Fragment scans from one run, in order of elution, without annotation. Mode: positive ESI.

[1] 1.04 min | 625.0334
m/z 393.969[44]; 475.993[69]; 477.990[53]; 540.005[124]; 622.028[999]; 623.031[303].

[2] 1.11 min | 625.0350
m/z 393.970[42]; 477.990[72]; 540.006[128]; 558.015[50]; 622.029[999]; 623.031[326].

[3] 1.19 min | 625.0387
m/z 393.971[41]; 455.987[41]; 475.994[49]; 477.991[94]; 540.006[179]; 541.010[47]; 558.016[46]; 622.029[999]; 623.031[343].

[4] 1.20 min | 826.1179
m/z 136.128[83]; 146.060[153]; 170.065[80]; 188.073[370]; 189.069[70]; 205.097[83]; 264.062[98]; 362.195[93]; 508.501[88]; 540.007[52]; 622.031[999]; 623.034[269]; 624.038[101]; 685.004[65].

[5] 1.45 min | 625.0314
m/z 393.970[46]; 475.993[51]; 477.990[76]; 540.006[158]; 541.009[50]; 558.014[69]; 622.028[999]; 623.031[352].

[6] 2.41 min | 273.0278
m/z 80.048[87]; 92.049[458]; 93.054[66]; 108.044[999]; 109.047[207]; 110.059[94]; 116.026[52]; 156.010[210]; 157.014[80]; 158.008[59].

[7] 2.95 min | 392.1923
m/z 109.064[50]; 133.054[48]; 137.059[42]; 153.088[48]; 161.059[71]; 167.069[102]; 172.064[62]; 173.063[44]; 177.091[192]; 193.089[48]; 219.104[44]; 242.134[46]; 243.149[42]; 260.150[999]; 261.154[143]; 375.178[41].

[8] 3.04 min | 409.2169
m/z 91.058[92]; 123.045[90]; 125.061[98]; 161.100[95]; 165.065[124]; 179.082[103]; 180.045[114]; 191.104[95]; 201.115[90]; 254.085[100]; 255.105[95]; 257.044[114]; 307.150[114]; 391.173[124]; 393.167[95]; 407.149[111]; 407.205[238]; 409.218[999].

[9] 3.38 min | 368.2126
m/z 77.039[143]; 109.063[180]; 129.073[130]; 159.080[120]; 167.070[253]; 175.066[135]; 249.090[125]; 251.125[999]; 252.129[220]; 260.082[123]; 265.139[125]; 277.185[120]; 293.138[260]; 309.165[153]; 349.199[343]; 350.205[138]; 366.158[108]; 368.213[411].

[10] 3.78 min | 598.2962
m/z 107.043[64]; 125.095[81]; 167.071[101]; 184.074[999]; 185.073[96]; 191.073[72]; 247.130[82]; 263.159[87]; 267.155[89]; 269.135[72]; 291.098[76]; 325.107[64]; 353.179[67]; 359.134[101]; 481.273[89]; 595.342[160]; 596.335[79]; 598.300[70].

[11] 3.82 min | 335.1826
m/z 91.075[68]; 97.062[70]; 112.045[85]; 127.038[76]; 133.097[132]; 137.058[70]; 149.093[76]; 165.095[76]; 166.058[93]; 167.070[157]; 176.070[72]; 180.109[93]; 202.073[87]; 205.118[118]; 227.068[72]; 333.170[111]; 333.209[76]; 335.184[999].

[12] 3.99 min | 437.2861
m/z 133.100[137]; 167.110[139]; 173.130[108]; 177.062[143]; 181.051[87]; 199.081[87]; 227.134[95]; 241.150[87]; 252.114[87]; 260.052[85]; 265.099[91]; 417.209[93]; 417.257[149]; 419.282[164]; 420.274[131]; 435.237[584]; 435.271[929]; 437.286[999].

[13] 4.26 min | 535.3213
m/z 133.102[212]; 177.053[161]; 193.079[155]; 215.146[171]; 251.124[191]; 309.165[127]; 317.168[135]; 321.164[176]; 335.186[171]; 337.196[163]; 417.238[133]; 419.236[303]; 433.208[135]; 477.274[184]; 517.315[222]; 519.323[184]; 533.307[326]; 535.318[999].

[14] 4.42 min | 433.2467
m/z 97.101[177]; 111.077[241]; 125.098[377]; 133.104[225]; 138.099[273]; 147.081[193]; 189.114[257]; 194.100[181]; 227.126[999]; 229.141[245]; 245.136[305]; 249.147[261]; 251.125[217]; 261.148[301]; 277.143[177]; 319.159[189]; 397.219[293]; 431.240[377].

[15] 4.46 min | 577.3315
m/z 167.107[155]; 173.130[124]; 189.114[139]; 193.053[129]; 224.062[110]; 251.131[150]; 335.179[110]; 351.227[145]; 379.215[166]; 383.098[163]; 437.251[205]; 445.258[113]; 447.268[129]; 463.262[158]; 521.310[166]; 575.272[137]; 575.325[528]; 577.329[999].

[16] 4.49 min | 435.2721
m/z 125.094[51]; 147.114[43]; 149.059[75]; 162.095[44]; 167.075[31]; 173.130[31]; 198.110[37]; 227.126[56]; 245.142[77]; 290.083[29]; 317.166[31]; 333.199[30]; 417.264[31]; 418.265[38]; 433.183[31]; 433.217[62]; 433.257[204]; 435.271[999].

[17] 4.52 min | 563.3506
m/z 123.044[153]; 123.079[147]; 147.079[239]; 152.088[153]; 155.102[139]; 179.069[150]; 207.097[206]; 251.125[304]; 261.113[165]; 283.095[150]; 293.131[180]; 387.242[171]; 433.251[180]; 449.286[189]; 450.287[174]; 508.336[180]; 561.329[416]; 563.353[999].

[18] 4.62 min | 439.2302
m/z 97.062[161]; 109.064[129]; 119.081[96]; 121.065[139]; 133.067[101]; 142.099[89]; 145.048[89]; 195.100[156]; 203.034[146]; 217.074[96]; 245.073[136]; 262.179[104]; 269.047[106]; 436.275[218]; 437.215[134]; 437.253[99]; 437.275[104]; 439.231[999].

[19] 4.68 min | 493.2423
m/z 99.044[89]; 107.080[91]; 119.090[93]; 123.082[162]; 127.075[155]; 133.090[93]; 149.076[89]; 199.143[109]; 212.100[107]; 229.132[118]; 245.139[203]; 249.109[580]; 250.112[155]; 305.137[205]; 319.187[109]; 491.259[102]; 491.297[250]; 493.240[999].

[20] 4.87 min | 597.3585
m/z 105.077[91]; 107.083[112]; 123.043[114]; 147.113[149]; 155.105[120]; 181.056[91]; 189.111[221]; 211.092[192]; 239.128[91]; 245.138[100]; 271.144[120]; 339.181[105]; 409.193[116]; 409.256[227]; 437.196[109]; 563.317[123]; 595.331[277]; 597.359[999].

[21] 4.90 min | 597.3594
m/z 107.085[103]; 125.095[125]; 167.115[112]; 187.073[103]; 211.096[97]; 227.130[191]; 249.147[123]; 265.142[105]; 374.213[107]; 409.184[131]; 409.262[140]; 410.191[116]; 411.240[109]; 423.196[116]; 579.340[103]; 594.322[103]; 595.347[281]; 597.360[999].

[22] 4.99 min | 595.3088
m/z 107.089[83]; 109.064[75]; 125.095[114]; 133.094[76]; 171.104[86]; 189.110[132]; 207.138[78]; 209.079[321]; 227.128[89]; 228.130[97]; 407.203[299]; 409.215[254]; 410.220[90]; 435.195[175]; 436.198[114]; 593.331[111]; 593.380[229]; 595.308[999].

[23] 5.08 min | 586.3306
m/z 97.102[252]; 107.084[198]; 125.096[367]; 153.090[280]; 157.082[174]; 171.100[182]; 175.095[323]; 189.112[500]; 213.111[459]; 227.128[999]; 245.140[215]; 379.214[179]; 383.206[358]; 397.223[339]; 401.214[548]; 535.275[274]; 553.291[250]; 583.315[242].

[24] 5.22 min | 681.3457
m/z 111.080[129]; 123.083[180]; 145.102[124]; 172.123[126]; 183.101[161]; 207.092[134]; 227.125[124]; 228.130[153]; 345.160[129]; 419.203[137]; 437.210[277]; 493.235[175]; 494.240[140]; 495.252[148]; 678.429[121]; 679.366[196]; 679.461[610]; 681.345[999].

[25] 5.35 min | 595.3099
m/z 125.094[99]; 171.097[94]; 181.081[129]; 211.096[103]; 213.111[94]; 215.147[99]; 227.128[191]; 287.201[97]; 302.146[97]; 395.210[105]; 405.216[94]; 407.201[234]; 408.211[107]; 421.220[112]; 422.216[123]; 437.213[182]; 593.335[101]; 595.309[999].

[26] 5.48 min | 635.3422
m/z 97.099[104]; 125.096[61]; 189.114[60]; 209.116[55]; 227.127[183]; 241.141[59]; 249.109[289]; 250.115[54]; 289.179[53]; 307.180[55]; 409.216[133]; 410.226[61]; 447.237[165]; 448.238[82]; 449.246[53]; 475.228[179]; 633.361[128]; 635.340[999].

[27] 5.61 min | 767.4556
m/z 155.110[71]; 163.116[65]; 184.076[90]; 199.149[62]; 209.161[78]; 211.094[66]; 227.129[136]; 293.215[78]; 297.240[66]; 353.229[76]; 379.210[66]; 437.209[161]; 579.358[200]; 749.469[69]; 750.442[65]; 764.407[63]; 765.430[146]; 767.455[999].

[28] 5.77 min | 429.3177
m/z 83.088[93]; 95.044[76]; 107.083[86]; 178.994[86]; 198.144[91]; 219.136[100]; 227.169[129]; 244.140[79]; 269.210[81]; 282.171[120]; 287.187[103]; 287.214[108]; 329.174[84]; 331.214[98]; 405.169[79]; 411.171[112]; 414.283[84]; 429.318[999].

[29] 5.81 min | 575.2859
m/z 89.058[56]; 107.086[104]; 109.103[53]; 123.079[75]; 135.080[63]; 189.114[66]; 211.095[84]; 223.127[58]; 227.050[52]; 227.125[106]; 228.132[86]; 245.137[87]; 361.201[93]; 371.241[77]; 387.233[58]; 455.332[120]; 461.256[65]; 575.283[999].

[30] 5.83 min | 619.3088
m/z 189.111[55]; 227.128[80]; 329.957[48]; 331.956[95]; 333.952[51]; 351.964[50]; 393.970[105]; 413.978[67]; 415.975[51]; 457.981[58]; 475.997[121]; 477.988[233]; 478.993[44]; 499.360[82]; 500.370[42]; 540.005[377]; 558.015[210]; 619.310[999].

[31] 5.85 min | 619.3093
m/z 227.127[46]; 247.933[51]; 289.945[70]; 308.942[46]; 331.951[55]; 351.965[56]; 353.956[48]; 393.971[112]; 413.977[108]; 415.972[102]; 455.987[130]; 475.996[126]; 477.989[220]; 499.362[88]; 540.005[598]; 541.006[41]; 558.017[185]; 619.310[999].

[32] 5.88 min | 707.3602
m/z 125.096[45]; 184.074[78]; 189.114[39]; 203.080[36]; 227.128[68]; 273.184[39]; 295.151[43]; 365.138[49]; 437.170[36]; 465.299[38]; 587.406[41]; 605.425[49]; 606.438[49]; 607.427[51]; 608.429[34]; 703.352[35]; 705.376[66]; 707.362[999].

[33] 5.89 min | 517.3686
m/z 107.085[277]; 115.044[309]; 129.068[262]; 131.085[301]; 137.134[301]; 149.084[277]; 171.098[309]; 184.072[999]; 209.120[341]; 224.030[365]; 227.215[270]; 258.286[373]; 260.133[412]; 283.172[285]; 399.158[293]; 401.286[285]; 515.281[309]; 515.372[285].

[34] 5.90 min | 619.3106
m/z 227.127[68]; 289.939[91]; 290.928[55]; 292.926[60]; 331.951[57]; 351.962[110]; 353.961[67]; 393.968[243]; 413.975[155]; 415.973[95]; 455.986[183]; 457.985[78]; 475.993[129]; 477.990[286]; 499.357[63]; 540.007[670]; 558.018[221]; 619.309[999].

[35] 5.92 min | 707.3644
m/z 139.112[40]; 153.098[41]; 163.113[42]; 167.110[38]; 171.116[47]; 193.123[47]; 213.103[43]; 227.128[52]; 267.123[39]; 275.202[34]; 359.275[35]; 435.271[42]; 606.425[57]; 607.427[63]; 608.432[37]; 705.373[38]; 705.418[59]; 707.361[999].

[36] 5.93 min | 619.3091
m/z 153.088[61]; 189.111[50]; 227.127[60]; 247.935[48]; 331.953[112]; 351.957[76]; 373.963[56]; 393.973[180]; 413.976[126]; 415.973[95]; 455.989[147]; 475.994[153]; 477.993[245]; 478.992[58]; 540.005[579]; 541.010[76]; 558.017[147]; 619.309[999].

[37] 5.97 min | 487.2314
m/z 79.054[93]; 89.060[176]; 109.099[179]; 114.138[93]; 133.085[101]; 142.938[253]; 149.093[141]; 173.095[104]; 189.111[149]; 191.115[99]; 239.148[130]; 270.159[107]; 286.156[112]; 293.141[115]; 305.251[99]; 347.142[109]; 368.281[99]; 487.231[999].

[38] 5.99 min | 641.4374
m/z 95.084[81]; 119.088[87]; 125.098[80]; 137.131[120]; 138.136[100]; 167.102[84]; 191.140[118]; 227.200[110]; 229.163[96]; 241.157[95]; 335.223[88]; 451.319[81]; 561.399[999]; 562.400[297]; 563.407[132]; 605.401[93]; 623.438[78]; 639.390[155].

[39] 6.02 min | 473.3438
m/z 73.032[88]; 95.087[138]; 109.101[86]; 112.992[96]; 124.079[99]; 133.090[159]; 135.118[130]; 149.132[86]; 165.120[96]; 167.110[96]; 175.108[135]; 183.095[109]; 207.104[127]; 269.063[101]; 287.093[91]; 471.266[104]; 471.312[135]; 473.345[999].

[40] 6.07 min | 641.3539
m/z 125.095[73]; 151.112[87]; 164.078[73]; 171.119[52]; 193.115[59]; 207.137[60]; 213.161[51]; 227.131[98]; 279.171[63]; 285.133[62]; 435.246[60]; 561.396[999]; 562.400[307]; 585.325[73]; 595.340[107]; 625.369[59]; 639.371[76]; 639.418[71].

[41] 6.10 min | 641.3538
m/z 125.094[55]; 211.097[49]; 213.130[60]; 227.129[49]; 229.120[50]; 241.157[41]; 293.212[54]; 561.224[43]; 561.310[66]; 561.395[999]; 562.398[264]; 563.399[91]; 595.342[110]; 639.360[98]; 639.396[79].

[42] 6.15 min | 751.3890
m/z 121.100[37]; 125.094[41]; 163.110[35]; 189.112[39]; 225.129[37]; 227.126[47]; 251.127[35]; 378.408[37]; 410.247[37]; 422.216[41]; 467.326[35]; 561.350[40]; 650.447[59]; 651.458[82]; 747.447[55]; 748.466[65]; 749.442[177]; 751.388[999].

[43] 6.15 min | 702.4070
m/z 125.094[46]; 133.102[45]; 227.126[76]; 227.201[74]; 233.075[45]; 419.267[45]; 435.313[46]; 497.344[52]; 605.423[999]; 606.427[395]; 607.429[60]; 699.446[59]; 700.405[55].

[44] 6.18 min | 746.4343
m/z 135.078[70]; 141.089[68]; 151.110[49]; 153.091[58]; 183.142[50]; 189.111[63]; 193.119[55]; 227.131[80]; 227.200[421]; 228.209[60]; 379.276[59]; 391.225[52]; 627.484[52]; 649.448[999]; 650.449[404]; 651.456[186]; 657.398[67]; 743.420[51].

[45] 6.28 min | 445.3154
m/z 139.114[45]; 183.083[48]; 369.293[72]; 443.297[999].

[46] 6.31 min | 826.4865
m/z 153.089[87]; 171.104[92]; 173.125[107]; 184.074[98]; 189.111[179]; 227.127[896]; 228.131[271]; 245.139[797]; 246.140[149]; 313.272[999]; 314.276[184]; 367.207[98]; 483.369[374]; 484.361[116]; 485.362[110]; 823.524[85]; 824.418[85]; 824.457[100].

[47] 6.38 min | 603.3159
m/z 173.094[116]; 181.123[103]; 183.031[75]; 189.110[130]; 195.111[71]; 215.136[79]; 216.142[83]; 221.119[100]; 253.145[71]; 415.234[73]; 443.209[75]; 483.363[83]; 509.270[73]; 524.366[73]; 600.385[96]; 600.878[165]; 601.378[124]; 603.314[999].

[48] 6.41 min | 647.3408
m/z 93.068[37]; 123.118[49]; 125.096[37]; 153.087[35]; 189.109[38]; 213.128[39]; 277.227[33]; 299.194[38]; 333.204[39]; 350.203[39]; 409.312[37]; 435.265[38]; 440.233[40]; 527.390[60]; 644.012[35]; 644.388[40]; 645.395[103]; 647.340[999].

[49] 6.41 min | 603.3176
m/z 149.130[75]; 163.110[109]; 187.112[79]; 189.092[105]; 189.117[107]; 211.107[85]; 227.123[184]; 228.130[75]; 245.139[124]; 265.102[113]; 275.150[75]; 303.202[75]; 309.129[77]; 415.246[99]; 417.168[75]; 547.346[85]; 600.363[89]; 603.314[999].

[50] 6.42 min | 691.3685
m/z 109.100[35]; 133.086[60]; 159.122[38]; 184.072[35]; 193.080[39]; 225.104[39]; 227.131[57]; 263.238[34]; 295.194[43]; 313.171[36]; 367.169[37]; 371.234[37]; 373.236[36]; 381.245[40]; 689.394[42]; 689.414[43]; 689.429[36]; 691.367[999].

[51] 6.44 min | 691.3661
m/z 93.069[52]; 109.099[72]; 123.041[44]; 140.064[46]; 165.089[50]; 173.131[43]; 189.089[47]; 193.122[41]; 195.100[48]; 227.125[64]; 229.196[50]; 235.134[45]; 387.242[44]; 397.215[46]; 571.416[52]; 591.446[48]; 689.418[40]; 691.367[999].

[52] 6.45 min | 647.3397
m/z 107.086[50]; 149.095[53]; 167.107[51]; 181.123[58]; 183.099[50]; 191.096[43]; 205.120[50]; 215.150[47]; 227.125[80]; 239.144[49]; 245.150[43]; 333.163[43]; 353.228[44]; 405.261[47]; 527.390[52]; 593.380[44]; 645.391[50]; 647.341[999].

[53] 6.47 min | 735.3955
m/z 123.083[59]; 184.073[57]; 189.111[72]; 227.129[90]; 228.135[59]; 245.144[49]; 267.139[49]; 293.137[65]; 295.224[56]; 356.266[54]; 363.219[60]; 409.219[78]; 471.253[65]; 635.456[64]; 715.370[59]; 732.427[60]; 733.427[92]; 735.392[999].

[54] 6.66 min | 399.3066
m/z 91.054[25]; 95.086[23]; 123.116[25]; 143.000[23]; 149.113[25]; 157.109[26]; 166.171[25]; 176.906[26]; 177.091[25]; 179.140[29]; 195.117[24]; 195.136[25]; 240.130[23]; 296.294[575]; 297.300[82]; 309.292[25]; 315.156[24]; 399.308[999].

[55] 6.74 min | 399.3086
m/z 72.074[13]; 95.050[11]; 137.097[11]; 161.100[13]; 184.073[14]; 210.147[13]; 215.107[12]; 235.124[11]; 243.059[11]; 247.083[13]; 295.231[13]; 296.296[231]; 297.296[65]; 309.278[12]; 318.246[11]; 339.159[12]; 393.868[11]; 399.307[999].

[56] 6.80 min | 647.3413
m/z 123.082[37]; 182.162[23]; 205.160[23]; 209.132[23]; 217.197[28]; 227.122[26]; 267.178[31]; 296.183[23]; 305.168[25]; 333.160[23]; 333.248[25]; 349.234[23]; 397.221[28]; 417.319[24]; 435.323[39]; 527.386[25]; 645.408[57]; 647.341[999].

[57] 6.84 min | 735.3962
m/z 109.102[66]; 133.099[32]; 135.113[34]; 141.056[31]; 167.110[38]; 171.098[32]; 189.113[54]; 223.148[40]; 227.123[41]; 283.261[35]; 401.234[33]; 439.227[36]; 555.549[32]; 633.464[51]; 634.451[57]; 733.455[114]; 733.532[44]; 735.394[999].

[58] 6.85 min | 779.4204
m/z 137.132[52]; 139.114[50]; 165.126[60]; 189.086[52]; 205.101[63]; 307.187[60]; 334.208[65]; 347.261[59]; 367.224[55]; 375.169[83]; 382.234[50]; 393.209[53]; 659.468[59]; 678.481[147]; 680.526[76]; 776.439[80]; 777.474[72]; 779.419[999].

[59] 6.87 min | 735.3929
m/z 165.113[38]; 184.072[44]; 185.109[40]; 195.103[41]; 227.130[64]; 267.156[39]; 348.186[60]; 391.207[56]; 415.228[58]; 421.227[41]; 439.231[62]; 561.351[46]; 615.440[71]; 634.458[57]; 635.460[43]; 732.457[41]; 733.472[114]; 735.395[999].

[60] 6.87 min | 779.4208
m/z 79.047[50]; 125.097[62]; 133.085[74]; 167.105[50]; 183.139[54]; 191.019[55]; 205.125[73]; 227.128[63]; 353.228[57]; 360.212[55]; 361.233[83]; 389.325[51]; 678.465[70]; 679.483[90]; 775.477[81]; 776.476[61]; 777.478[190]; 779.418[999].

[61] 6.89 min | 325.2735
m/z 107.083[150]; 110.105[206]; 111.116[150]; 121.101[131]; 125.095[174]; 184.204[258]; 185.212[145]; 186.220[999]; 201.160[150]; 309.280[113].

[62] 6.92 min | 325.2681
m/z 79.053[168]; 184.205[443]; 186.156[180]; 186.221[999]; 209.120[320]; 307.259[191]; 308.296[202].

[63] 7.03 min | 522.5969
m/z 149.098[61]; 149.132[64]; 173.099[61]; 188.107[61]; 261.151[63]; 303.181[72]; 311.304[61]; 319.224[66]; 321.236[75]; 324.260[64]; 423.266[91]; 425.286[90]; 437.250[63]; 441.354[77]; 442.352[86]; 453.319[66]; 520.371[70]; 522.593[999].

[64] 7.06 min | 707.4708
m/z 79.055[111]; 135.080[108]; 183.103[116]; 184.073[160]; 201.153[108]; 227.126[127]; 287.156[133]; 307.194[138]; 410.239[116]; 421.263[108]; 435.198[116]; 465.333[108]; 493.329[125]; 519.362[149]; 577.379[105]; 704.437[113]; 705.383[999]; 705.472[539].

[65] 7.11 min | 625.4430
m/z 121.102[46]; 331.955[42]; 393.973[40]; 437.343[56]; 475.991[44]; 477.986[67]; 540.004[140]; 541.005[52]; 558.014[61]; 622.029[999]; 623.029[330].

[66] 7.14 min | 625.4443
m/z 229.160[41]; 331.951[56]; 475.991[52]; 477.992[61]; 540.004[101]; 622.028[999]; 623.030[355].

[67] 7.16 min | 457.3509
m/z 96.095[57]; 111.045[59]; 123.083[66]; 131.085[66]; 137.134[114]; 142.950[57]; 147.188[79]; 149.091[63]; 183.118[66]; 191.111[57]; 191.192[79]; 199.146[63]; 212.161[59]; 225.164[61]; 239.187[66]; 247.246[61]; 271.164[63]; 457.348[999].

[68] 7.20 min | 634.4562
m/z 89.061[197]; 97.105[159]; 133.084[193]; 161.095[154]; 184.074[454]; 188.104[167]; 217.168[159]; 221.160[154]; 263.244[159]; 283.264[214]; 306.174[176]; 333.165[497]; 334.164[154]; 337.109[154]; 631.339[502]; 631.412[172]; 632.431[193]; 634.456[999].

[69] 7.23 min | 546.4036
m/z 125.003[44]; 125.106[52]; 135.081[53]; 137.129[44]; 174.143[52]; 191.112[46]; 195.112[46]; 288.167[45]; 330.224[52]; 335.195[49]; 349.272[60]; 357.300[52]; 387.307[51]; 389.279[45]; 393.303[45]; 530.363[48]; 544.593[51]; 546.404[999].

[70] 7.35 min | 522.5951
m/z 87.045[42]; 105.068[47]; 107.971[35]; 111.080[38]; 121.105[48]; 136.121[36]; 166.100[35]; 217.088[36]; 255.225[35]; 261.145[36]; 270.316[53]; 298.348[61]; 325.258[47]; 441.357[55]; 464.269[36]; 477.805[36]; 520.361[48]; 522.598[999].

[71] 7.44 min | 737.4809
m/z 135.087[84]; 149.132[86]; 153.093[97]; 184.076[82]; 203.142[86]; 227.134[110]; 267.115[110]; 275.208[117]; 282.234[82]; 311.298[183]; 312.290[125]; 355.074[80]; 380.751[80]; 534.347[86]; 734.112[80]; 734.455[82]; 735.456[237]; 735.518[999].

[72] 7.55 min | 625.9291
m/z 177.111[74]; 221.109[67]; 269.982[88]; 287.942[70]; 290.923[85]; 307.192[86]; 331.960[102]; 353.958[69]; 413.975[86]; 456.987[101]; 478.991[128]; 540.003[91]; 541.016[222]; 559.018[67]; 622.027[251]; 623.031[999]; 623.415[82]; 624.033[299].

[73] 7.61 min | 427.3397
m/z 93.076[23]; 95.084[23]; 103.896[23]; 107.084[20]; 135.124[31]; 159.114[34]; 163.069[22]; 184.888[20]; 185.133[22]; 189.141[27]; 271.151[24]; 324.325[236]; 325.332[66]; 335.895[32]; 409.295[23]; 409.342[18]; 420.834[23]; 427.339[999].

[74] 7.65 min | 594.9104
m/z 89.059[915]; 102.063[389]; 109.100[683]; 115.078[999]; 124.079[389]; 133.087[978]; 135.096[400]; 138.135[379]; 153.089[610]; 157.100[547]; 177.114[778]; 221.135[673]; 227.140[389]; 311.289[494]; 393.216[515]; 525.287[389]; 569.301[473]; 592.418[452].

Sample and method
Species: Homo sapiens
Acquired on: maXis
Sample: time: clinic visit; side: Left; material: hand skin swab; method: reverse phase C18, ESI positive, maXis Impact HD; clinical group: transplant recipients, chronic illness; extract: methanol 100%; treatment: immunosuppressant therapy after organ transplant
Dataset: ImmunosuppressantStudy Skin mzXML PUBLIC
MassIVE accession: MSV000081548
